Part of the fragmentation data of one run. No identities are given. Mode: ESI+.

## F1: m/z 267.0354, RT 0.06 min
73.0474 : 100, 91.0578 : 89, 211.0277 : 7, 225.0433 : 6, 227.0219 : 9, 229.0012 : 38, 248.9901 : 6, 251.0036 : 8, 252.9830 : 23, 265.0189 : 23, 267.0352 : 21

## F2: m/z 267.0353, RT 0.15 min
73.0473 : 100, 73.9643 : 16, 91.0578 : 89, 229.0008 : 40, 252.9825 : 27, 256.1709 : 14, 256.7391 : 14, 258.1638 : 14, 258.7336 : 17, 260.1768 : 16, 260.7612 : 30, 262.2196 : 17, 262.7067 : 15, 262.8387 : 15, 264.8773 : 49, 264.9137 : 75, 265.0201 : 25, 267.0356 : 22

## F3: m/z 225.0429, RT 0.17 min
91.0578 : 3, 166.1556 : 2, 209.0105 : 3, 211.0079 : 2, 225.0423 : 100

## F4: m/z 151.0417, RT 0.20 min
67.9422 : 32, 77.0229 : 30, 79.0550 : 29, 81.0703 : 68, 93.0550 : 35, 95.0861 : 81, 109.0648 : 57, 123.0806 : 74, 151.0416 : 100

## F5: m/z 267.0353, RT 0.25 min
73.0474 : 100, 91.0578 : 86, 114.0735 : 5, 192.9836 : 3, 210.9908 : 2, 211.0277 : 6, 225.0420 : 5, 227.0224 : 11, 229.0015 : 38, 240.9467 : 3, 247.0131 : 4, 248.9886 : 6, 250.9703 : 3, 251.0047 : 9, 252.9832 : 27, 254.9621 : 2, 265.0197 : 23, 267.0352 : 25

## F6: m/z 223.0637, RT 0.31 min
73.0472 : 39, 207.2655 : 47, 210.1981 : 74, 214.0051 : 59, 214.8319 : 57, 216.2297 : 44, 217.0802 : 82, 217.7841 : 79, 217.9266 : 100, 220.2042 : 91, 221.0858 : 54, 223.0627 : 73

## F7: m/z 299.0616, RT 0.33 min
52.0572 : 6, 91.9244 : 6, 111.0668 : 6, 283.0309 : 22, 299.0614 : 100

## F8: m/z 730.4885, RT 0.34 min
74.0970 : 100, 147.1855 : 15, 183.1624 : 95, 185.1593 : 17, 292.2278 : 5, 294.2253 : 3, 401.2937 : 3, 403.2897 : 3

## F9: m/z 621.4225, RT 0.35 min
74.0970 : 100, 147.1856 : 9, 183.1623 : 54, 185.1593 : 14, 216.9621 : 6

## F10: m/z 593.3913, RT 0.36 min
61.8958 : 3, 66.9805 : 4, 74.0970 : 100, 89.9040 : 4, 147.1855 : 9, 183.1622 : 53, 185.1594 : 14, 199.2093 : 4, 395.3563 : 4

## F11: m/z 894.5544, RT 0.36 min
74.0970 : 77, 147.1858 : 16, 183.1623 : 100, 185.1591 : 27, 216.8559 : 18, 230.1065 : 3, 292.2285 : 5, 303.3174 : 6, 401.2932 : 12, 403.2903 : 21, 405.2892 : 6

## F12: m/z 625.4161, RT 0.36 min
55.9718 : 3, 66.0742 : 4, 74.0970 : 100, 78.9472 : 4, 78.9976 : 4, 96.9715 : 4, 147.1849 : 8, 183.1624 : 33, 185.1593 : 41, 205.9114 : 5, 327.8543 : 4, 443.2327 : 5

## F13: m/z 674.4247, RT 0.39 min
74.0970 : 100, 138.0028 : 4, 147.1855 : 15, 182.2354 : 5, 183.1622 : 79, 185.1588 : 19, 303.3412 : 6, 346.9214 : 5, 402.3859 : 5, 641.6889 : 5

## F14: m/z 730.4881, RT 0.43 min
74.0970 : 100, 147.1855 : 15, 183.1623 : 92, 185.1592 : 18, 219.9755 : 2, 292.2288 : 5, 294.2236 : 2, 401.2927 : 3, 403.2901 : 3

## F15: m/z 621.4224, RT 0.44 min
74.0970 : 100, 147.1857 : 10, 183.1624 : 56, 185.1595 : 14

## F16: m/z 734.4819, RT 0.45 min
74.0970 : 100, 75.1006 : 4, 147.1854 : 12, 183.1622 : 56, 184.1664 : 4, 185.1593 : 56, 294.2267 : 3, 378.9280 : 2, 403.2867 : 3, 405.2809 : 3, 469.1902 : 2

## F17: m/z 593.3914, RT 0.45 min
74.0970 : 100, 91.0574 : 3, 147.1854 : 8, 183.1622 : 50, 185.1592 : 14, 224.1535 : 3, 276.7402 : 3, 323.1004 : 2, 359.2379 : 3

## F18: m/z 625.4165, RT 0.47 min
56.0658 : 3, 67.9793 : 3, 74.0970 : 100, 95.9896 : 3, 144.8696 : 3, 147.1856 : 7, 183.1628 : 27, 185.1592 : 36, 272.1403 : 3, 285.2678 : 4, 303.3110 : 5, 303.3451 : 5

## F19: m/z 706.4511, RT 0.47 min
74.0971 : 100, 147.1857 : 14, 166.1147 : 6, 183.1623 : 65, 185.1594 : 56, 294.0511 : 7, 567.4675 : 7

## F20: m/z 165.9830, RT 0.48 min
83.9303 : 8, 101.9407 : 3, 114.9713 : 3, 118.0866 : 13, 119.9511 : 3, 142.9670 : 100, 165.9825 : 7

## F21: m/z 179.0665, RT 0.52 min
115.0243 : 12, 133.0347 : 85, 138.0401 : 6, 151.0452 : 36, 156.0506 : 100, 174.0250 : 13, 174.0612 : 37, 179.0657 : 10

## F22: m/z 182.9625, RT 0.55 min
68.9828 : 2, 86.9932 : 3, 98.9781 : 10, 104.0197 : 2, 116.9885 : 23, 126.9727 : 5, 134.9989 : 60, 144.9831 : 16, 153.0094 : 29, 154.9676 : 3, 158.0148 : 2, 160.0641 : 2, 160.0820 : 6, 162.9937 : 100, 172.9781 : 13

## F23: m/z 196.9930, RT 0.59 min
80.0578 : 6, 80.9484 : 100, 82.9453 : 21, 174.0246 : 31, 191.9896 : 14, 192.0354 : 18

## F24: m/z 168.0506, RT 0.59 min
55.6861 : 5, 63.1855 : 6, 63.3912 : 6, 63.3967 : 5, 63.7236 : 6, 70.3858 : 6, 119.7874 : 6, 140.0560 : 6, 158.0666 : 100

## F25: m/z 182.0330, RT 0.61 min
58.9541 : 14, 99.9803 : 28, 104.9009 : 4, 117.9907 : 100, 136.0011 : 100, 141.0064 : 8, 159.0170 : 16, 163.9381 : 9

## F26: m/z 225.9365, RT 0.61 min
68.9828 : 7, 86.9934 : 4, 100.0244 : 5, 105.0035 : 4, 110.0087 : 12, 112.0064 : 6, 128.0194 : 53, 130.0166 : 28, 146.0294 : 11, 148.0271 : 6, 161.9401 : 10, 179.9503 : 15, 184.9101 : 5, 192.9866 : 5, 202.9206 : 100, 220.9310 : 63, 220.9814 : 14, 225.9363 : 33

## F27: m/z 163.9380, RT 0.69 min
82.0142 : 7, 88.0223 : 6, 100.0247 : 8, 104.9012 : 100, 116.0703 : 7, 118.0349 : 7, 122.9116 : 10, 145.9277 : 21, 150.0452 : 8, 163.9381 : 65

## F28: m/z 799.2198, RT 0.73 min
74.0970 : 100, 167.9705 : 3, 224.1827 : 5, 227.1115 : 13, 229.1102 : 13, 323.2378 : 3, 379.9511 : 3, 446.8215 : 3

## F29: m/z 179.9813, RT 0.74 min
82.0144 : 37, 100.0248 : 100, 118.0352 : 43, 123.0404 : 5, 141.0509 : 3, 156.9657 : 2, 157.0183 : 4, 174.9756 : 5, 179.9813 : 33

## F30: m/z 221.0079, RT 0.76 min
57.0708 : 3, 73.0475 : 20, 80.0929 : 2, 82.0143 : 20, 91.0578 : 29, 100.0248 : 42, 118.0353 : 14, 179.9812 : 57, 197.9918 : 100, 202.9976 : 5, 221.0081 : 6

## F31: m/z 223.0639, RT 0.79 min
55.0549 : 28, 98.8759 : 27, 101.0603 : 46, 111.9082 : 36, 122.0271 : 73, 131.0197 : 38, 135.0914 : 37, 148.0747 : 31, 149.1903 : 29, 163.0867 : 61, 164.9209 : 100, 173.0297 : 51, 178.0871 : 32, 179.1189 : 37, 181.9789 : 42, 199.9893 : 69, 205.0975 : 96, 209.0094 : 41

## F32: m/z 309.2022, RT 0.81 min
57.0709 : 7, 59.0499 : 6, 74.0971 : 100, 136.0773 : 5, 164.9087 : 6, 171.8142 : 6, 221.0467 : 13, 250.0941 : 10, 291.0997 : 17, 291.1351 : 8

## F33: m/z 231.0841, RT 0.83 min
83.9819 : 7, 112.0765 : 8, 157.9081 : 8, 186.1125 : 11, 198.8649 : 9, 218.9432 : 8, 224.1533 : 15, 231.0841 : 100

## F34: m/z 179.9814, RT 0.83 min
82.0143 : 36, 100.0248 : 100, 118.0351 : 42, 121.0891 : 2, 123.0405 : 5, 141.0512 : 2, 156.9657 : 3, 163.0614 : 3, 174.9758 : 5, 179.9811 : 34

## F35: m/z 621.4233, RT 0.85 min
74.0970 : 100, 82.9049 : 5, 127.8750 : 6, 147.1857 : 9, 183.1619 : 46, 185.1599 : 12, 220.0892 : 21, 253.2312 : 7, 355.6932 : 6

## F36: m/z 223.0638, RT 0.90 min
73.0476 : 60, 98.0536 : 40, 149.0968 : 44, 161.1076 : 66, 163.0809 : 100, 179.1164 : 50, 181.9793 : 52, 182.0810 : 47, 199.9894 : 92, 203.1793 : 43, 205.0618 : 55, 205.0979 : 76, 208.9920 : 100, 211.8825 : 42

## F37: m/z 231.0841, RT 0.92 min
74.0969 : 13, 91.0967 : 10, 123.9372 : 10, 125.0704 : 10, 126.0548 : 11, 147.1015 : 8, 165.1118 : 8, 222.8846 : 8, 231.0824 : 100

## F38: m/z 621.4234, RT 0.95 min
74.0971 : 100, 147.1857 : 8, 150.8451 : 5, 183.1623 : 54, 185.1591 : 12, 186.1114 : 5, 220.0400 : 15

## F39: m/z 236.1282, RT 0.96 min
84.0450 : 30, 86.0605 : 15, 88.0762 : 45, 100.0758 : 8, 102.0551 : 6, 122.0596 : 7, 126.0551 : 48, 129.0548 : 5, 132.1020 : 25, 138.0545 : 4, 146.0811 : 32, 154.0854 : 4, 176.1067 : 5, 204.0850 : 7, 212.9364 : 6, 220.9867 : 5, 230.9462 : 5, 236.1271 : 100

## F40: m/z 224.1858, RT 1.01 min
60.0814 : 55, 67.0643 : 28, 74.0970 : 100, 90.8601 : 29, 90.9481 : 31, 123.0441 : 48, 134.0966 : 31, 155.9746 : 54, 164.0705 : 41, 165.0545 : 58, 165.1023 : 44, 177.9575 : 33, 178.0858 : 80, 192.9647 : 60, 196.0957 : 47, 200.9238 : 29, 206.0805 : 65, 206.0994 : 34

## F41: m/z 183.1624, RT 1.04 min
57.0705 : 9, 72.9376 : 4, 74.0970 : 100, 81.0705 : 3, 84.9382 : 3, 95.0856 : 3, 99.0092 : 2, 113.9639 : 7, 116.9662 : 5, 117.9662 : 3, 123.0813 : 2, 131.9740 : 3, 137.1074 : 3, 155.9745 : 7, 159.9453 : 8, 165.1031 : 4, 177.9565 : 4

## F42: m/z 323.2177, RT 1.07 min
57.0706 : 12, 74.0970 : 100, 88.8989 : 10, 98.0613 : 11, 259.1085 : 18, 277.1187 : 20, 287.1003 : 14, 305.1136 : 60, 305.1512 : 14

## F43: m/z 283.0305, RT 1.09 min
89.0606 : 8, 176.0690 : 5, 194.0801 : 5, 219.0766 : 10, 219.1110 : 5, 221.0927 : 10, 224.1592 : 8, 237.0861 : 18, 247.1067 : 6, 258.2732 : 5, 265.0816 : 23, 265.1180 : 14, 266.9980 : 11, 268.9780 : 100, 275.3219 : 5

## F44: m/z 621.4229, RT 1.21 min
74.0970 : 100, 147.1854 : 9, 151.0858 : 5, 183.1621 : 51, 185.1582 : 14, 218.8068 : 8, 218.8302 : 9, 334.9418 : 5, 421.1722 : 5

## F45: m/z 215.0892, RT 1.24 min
74.0971 : 12, 74.9718 : 4, 83.0858 : 5, 90.9481 : 6, 97.1019 : 5, 118.9429 : 7, 197.0959 : 5, 215.0890 : 100

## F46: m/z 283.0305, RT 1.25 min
147.0911 : 8, 219.1120 : 5, 237.0887 : 7, 247.1077 : 5, 265.1187 : 15, 266.9988 : 20, 268.9781 : 100

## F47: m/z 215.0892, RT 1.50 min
74.0968 : 10, 89.0377 : 5, 90.9478 : 5, 110.0605 : 11, 113.9627 : 5, 125.0952 : 5, 215.0889 : 100

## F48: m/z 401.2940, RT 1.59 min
57.0705 : 4, 74.0970 : 100, 75.1000 : 4, 183.1623 : 14, 213.0562 : 4, 218.8402 : 14, 303.3204 : 5, 321.1321 : 4

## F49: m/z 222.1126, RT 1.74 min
91.0579 : 5, 147.0683 : 19, 148.0751 : 7, 161.0838 : 9, 176.0705 : 5, 176.1071 : 92, 183.2174 : 3, 194.1178 : 8, 204.1026 : 90, 209.2471 : 4, 222.1115 : 100

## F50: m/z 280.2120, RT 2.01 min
74.0972 : 52, 139.9070 : 22, 167.0816 : 24, 188.1069 : 29, 192.1022 : 34, 202.0860 : 27, 216.1020 : 39, 220.0982 : 31, 234.1117 : 37, 244.0967 : 26, 248.0920 : 33, 262.0753 : 25, 262.1078 : 100

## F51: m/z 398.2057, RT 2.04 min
57.0707 : 4, 62.0408 : 2, 74.0970 : 31, 190.0490 : 9, 208.0584 : 23, 218.1462 : 5, 218.1717 : 10, 267.1554 : 31, 274.1052 : 3, 285.1223 : 23, 285.1660 : 38, 303.1321 : 100, 303.1716 : 4, 303.3268 : 3, 308.1827 : 3, 316.1184 : 3, 326.1479 : 8, 380.1297 : 5

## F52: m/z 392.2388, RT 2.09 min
57.0706 : 10, 74.0970 : 100, 99.9002 : 5, 102.9167 : 6, 119.9057 : 6, 121.8485 : 6, 224.1989 : 9, 252.0516 : 6, 286.1165 : 7, 374.1291 : 10

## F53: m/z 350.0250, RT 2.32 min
60.0815 : 89, 71.8908 : 6, 74.0971 : 32, 94.0416 : 23, 96.0445 : 5, 120.0570 : 4, 146.0356 : 7, 164.0468 : 69, 173.2202 : 4, 190.1082 : 5, 229.0515 : 4, 244.9462 : 21, 248.9408 : 100, 272.9415 : 29, 290.9517 : 75, 304.1184 : 7, 332.1165 : 9, 350.0250 : 57

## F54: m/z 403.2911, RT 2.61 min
60.9157 : 4, 74.0971 : 100, 79.8793 : 5, 165.8545 : 4, 218.8420 : 18, 311.1284 : 5, 322.1312 : 4, 357.1360 : 6, 385.1392 : 5

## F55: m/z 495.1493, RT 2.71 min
74.0971 : 33, 132.8584 : 6, 217.8516 : 14, 217.8761 : 17, 303.3148 : 12, 311.0939 : 8, 375.2002 : 20, 495.1479 : 100

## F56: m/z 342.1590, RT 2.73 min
57.0708 : 4, 74.0971 : 53, 111.0438 : 5, 136.0534 : 4, 179.1067 : 5, 210.9904 : 5, 224.2039 : 5, 227.0224 : 30, 229.0020 : 90, 247.0115 : 18, 250.1298 : 27, 268.1179 : 6, 278.1050 : 10, 306.0976 : 8, 306.1360 : 5, 324.1063 : 9, 324.1465 : 14, 342.1589 : 100

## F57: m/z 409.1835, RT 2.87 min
74.0971 : 22, 159.0807 : 8, 171.0811 : 7, 185.0966 : 7, 201.0910 : 7, 215.1069 : 8, 218.2729 : 7, 271.0959 : 8, 299.1299 : 7, 303.3327 : 7, 317.1039 : 8, 327.1247 : 8, 345.0959 : 9, 345.1392 : 9, 363.1067 : 7, 373.1356 : 7, 391.1004 : 8, 409.1861 : 100

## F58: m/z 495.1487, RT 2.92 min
74.0970 : 18, 91.9245 : 5, 111.1098 : 4, 304.8642 : 5, 339.2058 : 5, 375.2003 : 26, 495.1494 : 100

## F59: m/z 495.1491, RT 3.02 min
58.0154 : 4, 74.0972 : 20, 96.1135 : 4, 297.7462 : 4, 303.3461 : 5, 375.2000 : 24, 495.1469 : 100

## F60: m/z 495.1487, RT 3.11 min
74.0970 : 12, 171.0570 : 4, 182.1653 : 3, 303.3256 : 7, 330.6588 : 3, 375.1979 : 24, 437.2359 : 8, 495.1477 : 100

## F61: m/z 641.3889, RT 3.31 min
74.0970 : 100, 86.0638 : 4, 185.0815 : 4, 219.0153 : 8, 219.0374 : 11, 415.2537 : 11, 453.3827 : 4, 488.3431 : 18

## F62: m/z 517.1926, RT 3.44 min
74.0970 : 25, 106.0864 : 3, 437.1679 : 4, 437.2357 : 100

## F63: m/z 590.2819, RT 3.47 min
74.0969 : 25, 89.9009 : 6, 140.1633 : 6, 218.9777 : 16, 348.2558 : 6, 437.2358 : 100

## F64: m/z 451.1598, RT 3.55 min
74.0971 : 51, 159.0805 : 11, 162.0930 : 11, 225.0907 : 18, 267.1014 : 14, 280.2899 : 11, 303.3344 : 18, 369.1351 : 13, 393.2076 : 100, 401.1342 : 12, 433.1605 : 12, 451.1542 : 30

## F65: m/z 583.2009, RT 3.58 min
50.9959 : 2, 74.0969 : 7, 74.9584 : 2, 153.1144 : 2, 303.3357 : 2, 463.2522 : 25, 583.2006 : 100

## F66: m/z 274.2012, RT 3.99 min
52.0086 : 4, 57.0706 : 22, 71.0861 : 25, 84.0447 : 9, 99.0447 : 5, 102.0554 : 66, 116.0709 : 94, 144.0903 : 4, 162.0767 : 14, 173.8651 : 4, 214.1803 : 100, 219.8227 : 14, 272.0186 : 4, 274.2052 : 63

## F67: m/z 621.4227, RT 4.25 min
73.9857 : 6, 74.0970 : 100, 122.0730 : 5, 147.1855 : 10, 183.1622 : 47, 185.1595 : 8, 217.9164 : 33

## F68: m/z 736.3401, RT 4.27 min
74.0970 : 12, 129.1030 : 2, 185.1594 : 4, 303.3266 : 4, 525.2878 : 17, 583.1870 : 4, 583.2935 : 100

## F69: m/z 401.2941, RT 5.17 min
52.9047 : 3, 74.0971 : 100, 85.0290 : 3, 119.0860 : 4, 130.0007 : 3, 145.0656 : 4, 145.1012 : 4, 183.1620 : 4, 185.0976 : 3, 217.8794 : 13, 217.9052 : 6, 237.1277 : 3, 239.1056 : 3, 267.1037 : 4, 271.9655 : 3, 295.1328 : 4, 377.6583 : 3, 383.1918 : 4

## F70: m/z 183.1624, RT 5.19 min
57.0707 : 7, 72.9378 : 9, 74.0971 : 100, 90.9487 : 4, 95.0862 : 4, 98.9848 : 12, 109.0648 : 3, 109.1016 : 4, 113.9639 : 21, 123.0800 : 4, 127.0161 : 4, 131.9750 : 9, 137.0961 : 4, 155.0856 : 3, 155.9752 : 4, 159.9457 : 7, 159.9698 : 4, 165.0914 : 3

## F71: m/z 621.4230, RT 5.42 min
64.9287 : 5, 74.0971 : 100, 74.8744 : 4, 147.1857 : 11, 183.1625 : 44, 185.1597 : 14, 201.2221 : 5, 224.2770 : 6, 405.2145 : 4

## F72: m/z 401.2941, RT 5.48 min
57.0706 : 3, 74.0971 : 100, 105.0700 : 2, 147.1860 : 4, 149.9914 : 2, 157.1015 : 2, 171.1156 : 2, 183.1624 : 13, 189.0908 : 2, 213.0906 : 3, 218.0326 : 11, 218.0574 : 5, 223.1127 : 3, 253.1244 : 2, 279.1371 : 3, 279.3151 : 2, 303.3183 : 3, 315.2919 : 3

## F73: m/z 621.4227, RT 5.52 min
74.0971 : 100, 87.8816 : 4, 147.1857 : 9, 183.1621 : 49, 185.1594 : 13, 215.1573 : 4, 221.0531 : 4, 247.0609 : 4, 303.3284 : 7, 363.7247 : 5

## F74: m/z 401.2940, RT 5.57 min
57.0705 : 3, 69.0701 : 3, 74.0970 : 100, 89.9074 : 2, 93.0702 : 3, 97.0302 : 3, 118.0489 : 3, 123.9152 : 2, 183.1618 : 11, 187.1126 : 3, 217.9342 : 13, 303.3307 : 3, 355.1522 : 3, 376.7534 : 3

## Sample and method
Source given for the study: environmental samples
Instrument: Q Exactive HF
Preparation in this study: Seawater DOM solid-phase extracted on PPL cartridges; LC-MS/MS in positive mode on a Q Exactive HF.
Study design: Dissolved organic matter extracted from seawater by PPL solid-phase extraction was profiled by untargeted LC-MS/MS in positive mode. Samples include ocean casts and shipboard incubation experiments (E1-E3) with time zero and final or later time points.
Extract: PPL solid-phase extraction
Material: seawater dissolved organic matter
Method: LC-MS/MS positive mode, Q Exactive HF
Setting: incubation experiment E1
Project: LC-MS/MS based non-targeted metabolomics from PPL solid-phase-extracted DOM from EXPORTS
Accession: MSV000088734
